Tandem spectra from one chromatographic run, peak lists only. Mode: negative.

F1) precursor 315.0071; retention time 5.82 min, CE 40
Peak m/z: 171.0053 178.9920 182.9879 190.9926 191.0123 206.9869 211.0186 226.9920 234.9813 254.9862 266.9857 274.9932 295.0082 315.0082
intensity: 26.9 16.8 11.6 11.6 27.0 24.2 17.2 12.1 29.3 24.9 15.0 21.1 13.8 100.0

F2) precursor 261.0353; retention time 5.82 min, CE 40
Peak m/z: 90.9322 94.9936 99.9247 128.9951 146.9865 154.9917 167.0678 173.0013 193.0475 200.9969 220.9816 221.0057 240.9862 261.0355
intensity: 16.9 9.1 13.6 14.6 8.7 9.9 19.7 8.6 100.0 12.6 13.1 13.0 15.8 43.1

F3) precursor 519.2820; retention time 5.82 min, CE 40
Peak m/z: 78.9578 96.9684 107.0350 128.0340 134.0462 135.0506 178.0184 179.0261 180.0340 211.0007 241.1194 248.0971 346.0548 519.2829
intensity: 26.1 7.5 6.2 3.2 100.0 4.1 2.5 4.7 8.0 7.1 2.6 21.4 4.0 2.6

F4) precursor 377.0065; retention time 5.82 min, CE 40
Peak m/z: 140.9946 161.0013 188.9962 204.9899 209.0027 212.9964 219.2787 233.0023 268.9844 284.9745 344.9392 358.9957 360.9355 363.0074
intensity: 68.0 67.0 80.1 68.9 92.0 70.7 72.0 89.0 66.0 83.5 62.8 91.2 71.5 100.0

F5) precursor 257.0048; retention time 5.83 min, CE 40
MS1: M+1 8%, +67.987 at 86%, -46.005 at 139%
Peak m/z: 92.9944 102.9989 116.9274 140.9948 152.9959 161.0006 173.0022 188.9963 193.0086 196.9857 208.9775 216.9901 225.0074 236.9980
intensity: 55.1 27.8 68.0 37.3 45.7 23.2 36.5 57.2 53.3 23.2 45.8 100.0 90.7 74.6

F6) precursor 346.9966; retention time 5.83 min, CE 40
Peak m/z: 128.9951 166.9917 178.9917 183.0057 194.9871 198.9984 203.0119 214.9929 218.9865 219.1687 242.9882 262.9951 266.9887 306.9815
intensity: 40.5 49.9 56.9 53.1 88.3 37.8 65.7 39.6 43.6 100.0 52.4 38.6 49.7 48.6

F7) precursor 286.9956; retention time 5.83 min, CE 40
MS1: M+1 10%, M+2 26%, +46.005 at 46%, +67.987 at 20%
Peak m/z: 116.9945 143.0103 154.9915 163.0166 178.9920 182.9866 202.9930 206.9869 218.9870 222.9993 226.9935 247.0022 266.9832 286.9995
intensity: 76.8 15.4 43.2 22.1 25.4 100.0 62.2 22.5 15.8 30.7 24.2 15.4 23.7 30.5

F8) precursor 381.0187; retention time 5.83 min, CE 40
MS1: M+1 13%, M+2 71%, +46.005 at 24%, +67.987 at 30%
Peak m/z: 140.9945 152.9952 173.0007 178.9913 188.9965 193.0080 209.0024 213.0144 216.9895 228.9896 236.9971 256.9830 257.0052 340.9966
intensity: 41.3 79.5 99.8 39.8 96.7 100.0 38.8 69.2 95.9 47.0 89.1 69.4 62.0 38.7

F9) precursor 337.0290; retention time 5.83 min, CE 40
Peak m/z: 92.9947 116.9946 152.9952 166.9918 173.0013 193.0084 204.9888 213.0152 220.9601 232.9833 252.9893 256.9839 272.9965 276.9924
intensity: 17.4 42.7 18.0 49.3 40.8 40.3 58.3 33.4 26.1 100.0 52.1 14.8 23.6 16.5

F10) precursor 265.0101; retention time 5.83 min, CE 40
Peak m/z: 128.9947 137.0013 156.9895 161.0011 176.9962 178.9918 181.0077 184.9849 197.0024 204.9906 216.9887 224.9970 244.9839 245.0052
intensity: 26.5 17.0 24.6 15.8 35.9 60.7 15.8 15.3 16.6 54.6 100.0 55.1 93.7 31.9

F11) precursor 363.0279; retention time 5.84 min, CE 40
Peak m/z: 155.0107 158.9778 171.0054 175.0173 178.9933 190.9922 199.0010 210.9996 218.9869 238.9912 258.9971 270.9228 344.9397 346.9211
intensity: 54.9 42.7 41.0 58.5 40.4 99.1 42.5 41.1 64.2 95.2 60.3 74.1 100.0 91.5

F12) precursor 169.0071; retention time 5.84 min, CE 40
Peak m/z: 68.9945 70.9927 92.9944 99.0040 104.9945 119.0104 120.9896 121.0081 125.0961 128.9945 140.9954 148.9846 149.0012 169.0077
intensity: 9.3 3.8 15.1 5.1 5.2 6.6 10.2 4.1 5.5 100.0 6.8 10.2 38.3 71.7

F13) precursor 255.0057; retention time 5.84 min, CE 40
Peak m/z: 92.9945 128.9943 140.9946 142.9914 151.0164 166.9921 170.9866 186.9990 190.9928 194.9868 206.9868 214.9928 235.0015 255.0086
intensity: 33.9 32.3 24.0 43.5 36.8 56.0 48.4 22.9 28.0 76.1 31.1 100.0 48.8 34.0

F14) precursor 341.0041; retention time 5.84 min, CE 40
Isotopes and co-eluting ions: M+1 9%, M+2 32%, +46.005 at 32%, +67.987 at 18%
Peak m/z: 166.9917 169.0075 188.9963 205.0482 212.9967 216.9889 236.9952 252.9882 254.9862 257.0041 280.9857 300.9904 320.9896 341.0051
intensity: 9.4 7.9 8.3 9.2 7.0 100.0 60.7 13.4 7.0 17.8 9.1 14.9 9.2 35.2

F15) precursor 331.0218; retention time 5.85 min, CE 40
Peak m/z: 116.9944 128.9944 140.9946 163.0165 178.9916 187.0006 198.9990 202.9938 206.9865 207.0068 226.9927 246.9990 290.9848 310.9930
intensity: 31.0 31.3 38.7 33.5 100.0 44.5 38.2 37.1 76.2 33.4 66.4 48.8 55.8 34.6

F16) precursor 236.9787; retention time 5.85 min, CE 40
Peak m/z: 92.9944 104.9944 128.9943 132.9893 142.9913 152.9956 169.1051 170.9865 173.0030 176.9956 188.9964 197.0022 216.9890 236.9752
intensity: 13.1 11.3 6.8 6.1 11.0 10.5 7.6 9.8 5.5 12.6 8.5 14.9 68.3 100.0

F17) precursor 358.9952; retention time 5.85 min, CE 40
Peak m/z: 166.9908 178.9904 186.9979 202.9915 207.0037 230.9855 250.9924 268.9431 274.9925 284.9708 315.1323 318.9824 342.9613 358.9912
intensity: 8.0 9.2 12.1 7.6 7.6 7.8 10.4 23.5 7.4 7.5 8.3 9.3 48.9 100.0

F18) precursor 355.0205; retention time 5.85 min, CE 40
Peak m/z: 130.0861 140.9947 187.1333 190.9920 204.9888 210.9983 218.9873 231.0058 251.0138 266.9878 270.9815 274.9951 335.0114 355.0201
intensity: 46.9 22.9 30.6 99.8 55.2 100.0 26.7 73.4 36.8 27.5 27.1 24.8 25.9 79.8

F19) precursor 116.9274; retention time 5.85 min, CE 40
Peak m/z: 99.9246 100.9247 116.9277
intensity: 18.4 1.9 100.0

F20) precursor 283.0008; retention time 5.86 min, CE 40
Peak m/z: 128.9947 159.0055 166.9913 178.9912 179.0111 194.9871 214.9931 215.0317 216.9887 222.9799 240.0774 242.9854 262.9924 283.0004
intensity: 23.2 20.2 26.7 25.5 25.0 47.8 28.6 38.8 30.6 41.6 45.3 45.5 54.4 100.0

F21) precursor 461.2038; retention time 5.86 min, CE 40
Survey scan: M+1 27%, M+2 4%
Peak m/z: 198.0666 240.9884 241.0726 242.0800 243.0878 256.0954 257.1025 268.9839 284.1400 327.1443 376.1376 377.1468 443.1920 461.2039
intensity: 13.7 2.3 100.0 16.6 3.6 3.7 2.3 2.5 2.6 4.6 6.0 3.2 2.8 99.5

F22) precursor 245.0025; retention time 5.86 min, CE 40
Peak m/z: 68.9944 128.9947 133.0646 156.9895 176.9961 177.0547 178.9916 180.9885 184.9845 204.9891 216.9886 224.9960 227.1284 245.0047
intensity: 4.0 4.8 2.1 3.3 5.2 4.5 5.2 100.0 2.3 25.6 6.3 13.8 2.6 10.5

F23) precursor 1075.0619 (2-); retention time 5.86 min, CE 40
Peak m/z: 256.1089 274.1194 280.2385 307.2134 470.2975 488.2507 552.3746 681.4183 770.3490 810.4612 1066.0541 1066.5522 1067.0533 1075.0602
intensity: 5.6 11.9 3.1 3.0 5.0 5.3 3.2 3.0 3.7 3.2 7.7 11.0 6.5 100.0

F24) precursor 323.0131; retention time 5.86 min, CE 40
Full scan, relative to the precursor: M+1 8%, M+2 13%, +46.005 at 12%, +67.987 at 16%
Peak m/z: 128.9946 178.9918 192.9893 198.9983 214.9930 216.9888 219.0049 239.0130 242.9867 262.9952 282.9808 283.0098 303.0133 323.0132
intensity: 13.3 100.0 8.3 86.8 7.8 11.0 65.0 26.6 13.0 15.8 8.2 8.5 12.0 31.4

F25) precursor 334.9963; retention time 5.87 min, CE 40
Peak m/z: 92.9945 116.9946 130.9431 166.9921 178.9924 182.9868 186.9986 190.9920 211.0005 230.9867 231.0094 294.9776 314.9840 334.9930
intensity: 28.0 57.7 29.6 49.8 31.1 59.2 50.1 59.5 55.0 29.8 42.0 43.4 32.0 100.0

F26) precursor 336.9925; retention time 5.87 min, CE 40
Peak m/z: 92.9946 116.9946 152.9951 166.9915 173.0015 193.0076 204.9888 213.0150 232.9835 233.0232 252.9895 256.9848 272.9963 316.9801
intensity: 21.2 35.2 20.0 47.5 47.9 50.6 55.0 37.3 100.0 19.3 53.1 17.1 24.6 19.2

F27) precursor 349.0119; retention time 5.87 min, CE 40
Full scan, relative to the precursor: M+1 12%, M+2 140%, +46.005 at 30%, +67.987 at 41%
Peak m/z: 116.9275 140.9947 161.0017 176.9965 178.9923 181.0072 197.0032 201.0146 204.9896 216.9885 224.9960 244.9788 245.0063 329.0040
intensity: 75.2 48.9 55.0 50.6 56.4 76.1 46.9 48.1 74.7 62.0 100.0 55.4 48.6 43.0

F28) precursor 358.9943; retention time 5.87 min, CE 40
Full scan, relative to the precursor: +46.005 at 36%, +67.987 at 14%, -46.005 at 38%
Peak m/z: 74.9895 186.9967 206.9859 210.9553 254.9855 266.9641 268.9433 284.9737 318.9788 338.9868 340.9805 342.9616 343.9625 358.9922
intensity: 9.4 4.1 3.1 4.5 3.6 5.9 23.4 9.2 5.4 3.0 3.8 48.9 4.8 100.0

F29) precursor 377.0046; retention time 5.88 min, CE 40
Peak m/z: 185.0014 188.9957 198.0667 212.9959 233.0029 241.0727 268.9430 268.9812 284.9742 309.0597 342.9607 358.9935 359.9933 377.0033
intensity: 3.5 3.5 19.8 4.1 3.3 100.0 16.5 3.4 37.2 8.3 16.2 47.9 3.6 12.6

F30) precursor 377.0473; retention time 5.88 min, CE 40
Peak m/z: 188.9967 198.0667 204.9895 212.9961 221.2534 233.0028 240.9892 241.0728 268.9430 284.9743 309.0613 342.9613 356.9980 358.9933
intensity: 4.0 18.7 3.5 3.6 5.4 4.6 3.4 100.0 13.3 44.5 7.2 16.6 5.0 46.7

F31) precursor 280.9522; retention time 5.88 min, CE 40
Peak m/z: 79.9561 128.9951 130.9915 166.9921 176.9967 192.9904 194.9869 197.0035 232.9823 240.9884 260.9473 260.9778 261.0024 280.9537
intensity: 32.1 14.3 12.6 10.9 12.1 10.8 11.4 14.7 13.7 25.6 24.0 10.5 15.3 100.0

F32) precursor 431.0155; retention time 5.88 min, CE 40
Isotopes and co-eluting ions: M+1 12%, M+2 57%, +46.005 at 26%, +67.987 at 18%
Peak m/z: 78.9578 190.9924 202.9921 218.7661 218.9867 222.9983 238.9930 240.9899 243.0052 263.0117 266.9887 286.9949 307.0011 431.0117
intensity: 100.0 16.7 31.4 25.2 24.1 44.2 23.3 20.0 31.2 20.8 25.2 31.2 24.5 45.0

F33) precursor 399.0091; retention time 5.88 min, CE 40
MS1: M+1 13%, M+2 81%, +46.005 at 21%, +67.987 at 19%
Peak m/z: 78.9578 96.9685 140.9954 178.9930 190.9920 206.9870 210.9981 226.9943 231.0050 274.9914 281.0664 331.0416 379.0041 399.0064
intensity: 100.0 31.6 16.1 16.2 27.7 22.0 35.1 14.8 24.8 23.8 19.9 37.9 15.4 32.9

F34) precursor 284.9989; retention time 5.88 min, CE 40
Peak m/z: 116.9944 128.9948 140.9949 154.9912 161.0009 178.9917 181.0073 204.9906 216.9887 220.9834 224.9975 244.9818 264.9879 268.9430
intensity: 21.1 24.7 18.7 21.2 24.4 63.9 24.4 17.8 100.0 18.5 25.0 93.3 84.9 96.1

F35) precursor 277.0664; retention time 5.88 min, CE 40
Peak m/z: 140.9944 141.0909 162.9980 181.0839 183.0041 188.9963 192.9887 209.0790 210.0824 212.9952 216.9899 228.9885 236.9986 256.9842
intensity: 3.2 11.6 7.7 7.1 4.1 4.3 93.3 100.0 3.1 13.0 8.6 5.0 5.7 7.8

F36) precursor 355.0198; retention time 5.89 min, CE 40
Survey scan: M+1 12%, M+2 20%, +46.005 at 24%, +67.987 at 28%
Peak m/z: 92.9946 130.0865 140.9947 190.9919 204.9890 210.9983 231.0054 243.0322 251.0132 266.9868 270.9806 271.0187 335.0189 355.0250
intensity: 16.4 23.6 21.1 98.9 28.0 100.0 82.0 16.7 43.0 16.5 19.8 16.4 24.2 42.9

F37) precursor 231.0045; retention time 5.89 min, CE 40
Peak m/z: 116.9945 130.9912 140.9945 142.9915 147.0051 154.9915 162.9983 170.9868 182.9868 190.9922 202.9928 210.9811 210.9991 231.0066
intensity: 71.6 12.9 26.9 16.6 12.1 13.2 17.3 29.3 93.5 100.0 16.1 51.1 61.3 50.6

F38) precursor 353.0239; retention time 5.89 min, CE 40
Peak m/z: 102.9475 140.9949 146.9375 152.9950 161.0006 178.9925 188.9960 204.9896 209.0024 228.9891 248.9966 264.9894 284.9733 353.0264
intensity: 69.6 30.8 57.6 37.1 34.4 30.0 45.3 34.6 40.5 50.5 30.2 33.4 100.0 56.5

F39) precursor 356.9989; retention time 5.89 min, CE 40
Peak m/z: 84.0442 92.9946 116.9948 128.9953 166.9916 185.0018 204.9886 219.8278 232.9824 240.9897 252.9898 268.9824 316.9861 336.9979
intensity: 100.0 42.4 43.8 37.3 42.5 37.4 57.2 70.8 97.7 45.1 48.1 48.9 40.8 35.5

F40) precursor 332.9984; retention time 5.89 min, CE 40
Peak m/z: 140.9946 161.0009 178.9917 181.0069 188.9959 206.9862 209.0025 216.9888 229.0092 244.9814 249.0174 272.9801 312.9854 332.9952
intensity: 34.4 29.6 21.9 24.5 74.6 20.1 68.0 23.5 50.1 23.5 30.6 25.6 24.4 100.0

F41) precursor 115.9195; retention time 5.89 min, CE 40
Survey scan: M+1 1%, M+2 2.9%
Peak m/z: 99.9246 100.9246 115.9197
intensity: 54.2 1.4 100.0

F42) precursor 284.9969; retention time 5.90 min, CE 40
Peak m/z: 116.9947 128.9946 140.9946 154.9917 161.0013 178.9918 181.0080 204.9911 216.9888 218.0771 224.9971 244.9818 264.9881 268.9427
intensity: 21.4 20.4 18.7 27.7 27.8 76.8 28.7 19.8 100.0 28.5 26.8 93.8 94.2 95.4

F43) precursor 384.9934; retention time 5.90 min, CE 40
Peak m/z: 92.9947 112.9843 116.9949 173.0016 180.9716 190.9929 216.9897 217.1442 219.2638 221.0028 232.9838 236.9957 240.9867 364.9904
intensity: 14.6 100.0 16.8 15.9 14.8 16.6 34.0 22.9 39.1 17.6 17.6 16.5 22.0 17.2

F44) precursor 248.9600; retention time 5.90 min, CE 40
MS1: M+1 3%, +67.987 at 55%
Peak m/z: 112.9844 116.9945 140.9947 154.9914 161.0011 164.9963 178.9922 182.9867 185.0024 188.9964 209.0040 220.9837 228.9897 229.0104
intensity: 100.0 28.5 9.2 18.4 8.9 10.9 8.0 20.9 6.8 16.6 13.7 13.8 43.3 8.9

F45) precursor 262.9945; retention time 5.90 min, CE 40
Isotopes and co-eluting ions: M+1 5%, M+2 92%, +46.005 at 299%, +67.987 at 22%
Peak m/z: 116.9946 128.9946 156.9894 166.9919 178.9919 194.9871 195.0634 202.9927 214.9930 222.9817 223.0004 242.9838 243.0098 262.9908
intensity: 16.4 39.2 21.4 35.8 23.9 64.6 57.3 39.2 28.4 61.7 36.8 76.0 21.0 100.0

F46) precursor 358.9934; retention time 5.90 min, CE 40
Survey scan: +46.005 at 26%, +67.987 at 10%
Peak m/z: 74.9895 186.9984 210.9553 250.9919 254.9859 266.9615 268.9430 274.9922 284.9743 318.9824 340.9803 342.9614 343.9612 358.9924
intensity: 9.5 5.4 5.6 4.7 10.7 4.8 24.3 4.1 10.6 5.0 4.1 49.1 4.8 100.0

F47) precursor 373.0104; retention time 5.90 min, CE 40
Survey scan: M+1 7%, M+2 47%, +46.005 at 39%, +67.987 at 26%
Peak m/z: 92.9945 178.9911 200.9962 221.0022 228.9888 240.9892 248.9958 264.9887 269.0040 289.0119 292.9822 312.9909 352.9949 373.0119
intensity: 13.9 16.7 14.6 12.4 100.0 11.9 76.9 12.2 40.5 21.9 11.4 16.0 12.7 70.6

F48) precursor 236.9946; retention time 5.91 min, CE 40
Peak m/z: 92.9945 104.9945 128.9949 133.0260 142.9914 152.9957 166.9917 170.9866 176.9962 188.9961 197.0025 208.9836 216.9889 236.9985
intensity: 7.9 5.7 6.2 6.4 19.2 5.8 6.7 16.1 9.8 6.9 13.3 8.5 100.0 62.9

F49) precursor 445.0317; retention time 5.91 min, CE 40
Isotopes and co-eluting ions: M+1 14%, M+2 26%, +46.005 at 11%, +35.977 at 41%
Peak m/z: 176.9955 185.0015 197.0011 198.0659 212.9964 217.0084 219.1738 228.9892 237.0149 241.0717 252.9891 260.9980 281.0063 445.0291
intensity: 18.2 17.9 31.5 21.3 26.4 26.3 76.2 29.3 19.7 100.0 30.1 33.3 19.1 35.5

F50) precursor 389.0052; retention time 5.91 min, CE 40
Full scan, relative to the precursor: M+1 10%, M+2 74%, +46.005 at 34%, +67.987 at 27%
Peak m/z: 152.9956 173.0021 178.9921 197.0027 200.9972 216.9882 218.9369 218.9640 241.0737 244.9837 252.9898 264.9874 328.9860 389.0099
intensity: 25.1 24.2 41.1 25.5 24.4 56.7 35.7 40.6 49.6 33.1 27.3 48.1 24.7 100.0

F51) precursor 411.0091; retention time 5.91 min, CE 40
Peak m/z: 78.9577 116.9273 190.9921 196.1340 202.9926 214.1446 218.9864 222.9991 238.9939 243.0057 266.9860 274.8855 286.9948 307.0025
intensity: 30.3 66.1 61.9 88.1 33.0 100.0 70.5 38.7 41.9 34.9 74.6 29.0 48.6 42.6

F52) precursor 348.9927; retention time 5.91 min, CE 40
Peak m/z: 116.9274 128.9951 140.9951 161.0009 176.9960 178.9921 204.9898 205.0097 216.9889 224.9953 240.9879 244.9792 245.0057 268.9815
intensity: 100.0 35.5 33.6 37.7 49.0 42.6 43.3 30.7 52.4 53.2 38.4 36.8 32.8 31.3

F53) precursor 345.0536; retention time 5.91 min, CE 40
Peak m/z: 152.9954 181.0842 192.9893 200.9962 209.0790 218.9866 221.0032 228.9893 256.9810 276.9916 277.0660 284.9740 304.9797 324.9946
intensity: 7.0 9.7 8.0 9.9 100.0 7.3 14.5 8.2 13.6 6.8 33.0 9.4 10.3 7.8

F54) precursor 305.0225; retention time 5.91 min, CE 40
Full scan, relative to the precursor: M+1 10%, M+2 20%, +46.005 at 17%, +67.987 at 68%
Peak m/z: 140.9947 154.9917 161.0009 178.9917 181.0073 192.9885 201.0144 216.9890 220.9834 221.0212 224.9976 244.9809 264.9873 305.0211
intensity: 40.2 100.0 64.7 49.7 74.8 31.2 58.1 57.7 84.5 27.3 28.8 60.1 60.9 29.8

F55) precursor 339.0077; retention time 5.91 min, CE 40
Peak m/z: 92.9944 112.9843 116.9944 128.9951 166.9919 171.1018 186.9987 194.9871 214.9931 234.9996 239.0900 271.0490 298.9937 339.0096
intensity: 28.6 47.4 31.3 32.2 42.8 61.1 35.5 37.8 45.4 33.6 48.7 57.6 26.6 100.0

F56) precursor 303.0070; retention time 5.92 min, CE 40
Peak m/z: 92.9945 154.9917 166.9917 170.9865 178.9916 198.9981 214.9923 216.9884 219.0068 242.9848 262.9928 268.9427 282.9818 284.9738
intensity: 24.4 20.4 23.6 24.5 65.6 52.9 34.2 46.3 30.5 29.5 33.5 25.0 52.3 100.0

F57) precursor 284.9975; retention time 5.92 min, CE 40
Peak m/z: 116.9946 128.9949 136.9844 140.9947 154.9915 161.0010 178.9917 181.0075 197.0019 216.9888 224.9970 244.9822 264.9881 268.9427
intensity: 16.7 21.9 18.1 19.6 20.2 24.4 68.5 28.6 16.3 96.8 24.8 100.0 85.0 60.2

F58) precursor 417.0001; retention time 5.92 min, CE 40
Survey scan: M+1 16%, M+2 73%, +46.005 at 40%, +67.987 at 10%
Peak m/z: 116.9272 128.9951 178.9919 209.0785 216.9894 220.8742 228.9885 240.9907 244.9832 248.9961 264.9905 292.9832 396.9936 417.0048
intensity: 52.7 45.1 59.9 39.9 56.3 72.8 83.5 50.9 53.2 56.5 42.2 37.7 37.6 100.0

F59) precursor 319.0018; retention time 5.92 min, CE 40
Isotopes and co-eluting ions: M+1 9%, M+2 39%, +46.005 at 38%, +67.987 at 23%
Peak m/z: 92.9945 116.9945 128.9947 166.9916 186.9986 194.9869 202.9931 214.9930 232.9821 234.9997 238.9932 250.9922 278.9843 298.9981
intensity: 14.6 28.5 29.6 55.0 28.6 72.1 17.3 100.0 14.9 46.7 14.6 22.2 26.8 22.2

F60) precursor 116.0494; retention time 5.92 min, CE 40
Peak m/z: 99.9246 100.9246 116.0494
intensity: 80.4 2.3 100.0

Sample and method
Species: Edwardsiella tarda
Mass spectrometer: Agilent 6470A
Run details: material: Bacterial cells; strain: ATCC 15947; treatment: control (no arginine); medium: M9 minimal medium; time: 5 h; chromatography: Normal phase; Agilent ZORBAX Eclipse Plus C18 (100 x 2.1 mm, 3.5 µm)
Study: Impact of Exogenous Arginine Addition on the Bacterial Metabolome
